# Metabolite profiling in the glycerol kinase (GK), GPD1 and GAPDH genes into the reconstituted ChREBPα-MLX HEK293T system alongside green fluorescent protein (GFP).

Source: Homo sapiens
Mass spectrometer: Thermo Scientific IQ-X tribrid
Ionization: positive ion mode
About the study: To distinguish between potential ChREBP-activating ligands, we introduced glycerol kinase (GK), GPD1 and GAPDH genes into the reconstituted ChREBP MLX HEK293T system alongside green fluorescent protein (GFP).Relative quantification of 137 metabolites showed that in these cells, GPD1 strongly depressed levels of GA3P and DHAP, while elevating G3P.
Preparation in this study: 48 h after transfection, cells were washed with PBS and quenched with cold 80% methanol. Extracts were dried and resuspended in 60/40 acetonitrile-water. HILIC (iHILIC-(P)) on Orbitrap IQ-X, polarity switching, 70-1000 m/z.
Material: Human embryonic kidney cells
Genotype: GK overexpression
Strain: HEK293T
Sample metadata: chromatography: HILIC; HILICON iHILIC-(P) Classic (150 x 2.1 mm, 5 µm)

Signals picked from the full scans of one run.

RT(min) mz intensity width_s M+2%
1.75 265.144 5.0e5 13 -
1.75 692.523 4.9e5 6 -
1.75 81.396 4.8e5 6 -
1.75 251.164 4.5e5 13 -
1.75 299.149 3.9e5 13 -
1.75 181.122 3.6e5 18 -
1.75 770.510 3.5e5 6 -
1.75 281.138 3.4e5 16 -
1.75 235.133 3.3e5 18 -
1.75 243.159 3.2e5 15 -
1.75 151.112 3.1e5 22 -
1.75 329.196 3.1e5 9 -
1.75 123.117 3.0e5 15 -
1.75 169.122 3.0e5 13 -
1.75 237.112 2.7e5 19 -
1.75 302.160 2.6e5 21 -
1.75 260.186 2.5e5 7 -
1.75 346.187 2.2e5 13 -
1.75 360.202 2.1e5 13 -
1.75 183.138 2.1e5 12 -
1.75 155.070 2.0e5 25 -
1.75 327.217 2.0e5 15 -
1.75 387.224 1.8e5 6 -
1.75 125.060 1.8e5 22 -
1.75 219.138 1.8e5 13 -
1.75 728.522 1.8e5 6 -
1.75 177.091 1.6e5 24 -
1.75 304.212 1.5e5 9 -
1.75 233.154 1.5e5 12 -
1.75 390.249 1.4e5 6 -
1.75 191.143 1.4e5 12 -
1.75 135.081 1.4e5 15 -
1.75 143.107 1.4e5 21 -
1.75 147.117 1.4e5 13 -
1.75 165.128 1.4e5 13 -
1.75 301.201 1.4e5 7 -
1.75 217.123 1.3e5 9 -
1.75 357.191 1.2e5 15 -
1.75 257.175 1.2e5 12 -
1.75 197.154 1.1e5 13 -
1.75 358.187 1.1e5 19 -
1.75 355.175 1.1e5 27 -
1.75 379.212 9.4e4 9 -
1.75 369.191 9.3e4 22 -
1.75 344.171 9.1e4 18 -
1.75 371.207 9.0e4 9 -
1.75 385.223 8.4e4 6 -
1.75 137.060 7.9e4 16 -
1.75 247.133 7.7e4 6 -
1.77 137.096 5.5e5 16 -
1.77 234.134 5.3e5 9 -
1.77 237.149 5.1e5 13 -
1.77 301.165 5.0e5 9 -
1.77 243.123 4.9e5 22 -
1.77 205.122 3.7e5 9 -
1.77 313.165 3.5e5 13 -
1.77 341.196 3.5e5 13 -
1.77 113.060 3.3e5 22 -
1.77 125.096 3.2e5 16 -
1.77 227.092 2.9e5 7 -
1.77 177.128 2.8e5 13 -
1.77 376.234 2.6e5 9 -
1.77 215.092 2.5e5 6 -
1.77 135.117 2.3e5 15 -
1.77 341.159 1.2e5 15 -
1.77 343.175 1.1e5 19 -
1.77 404.229 1.1e5 9 -
1.80 278.160 6.4e5 6 -
1.80 179.107 6.2e5 15 -
1.80 251.139 5.4e5 6 -
1.80 215.128 5.1e5 7 -
1.80 157.086 4.5e5 7 -
1.80 237.134 4.5e5 6 -
1.80 209.154 4.3e5 9 -
1.80 109.101 3.9e5 19 -
1.80 199.097 3.6e5 22 -
1.80 101.060 3.5e5 13 -
1.80 327.181 3.3e5 13 -
1.80 279.094 3.1e5 19 -
1.80 190.053 2.8e5 7 -
1.80 287.186 2.7e5 10 -
1.80 99.044 2.6e5 12 -
1.80 273.170 2.4e5 12 -
1.80 232.155 2.0e5 7 -
1.80 261.133 2.0e5 6 -
1.80 262.129 1.6e5 7 -
1.80 133.101 1.6e5 15 -
1.80 153.128 1.5e5 15 -
1.80 99.081 1.5e5 19 -
1.80 93.070 1.5e5 22 -
1.80 191.107 1.4e5 21 -
1.80 113.096 1.4e5 6 -
1.80 119.086 1.3e5 18 -
1.80 161.096 1.1e5 16 -
1.80 127.112 1.0e5 15 -
1.80 359.208 9.9e4 16 -
1.80 362.182 8.7e4 10 -
1.80 159.117 8.5e4 12 -
1.80 376.197 7.5e4 9 -
1.80 490.287 7.2e4 6 -
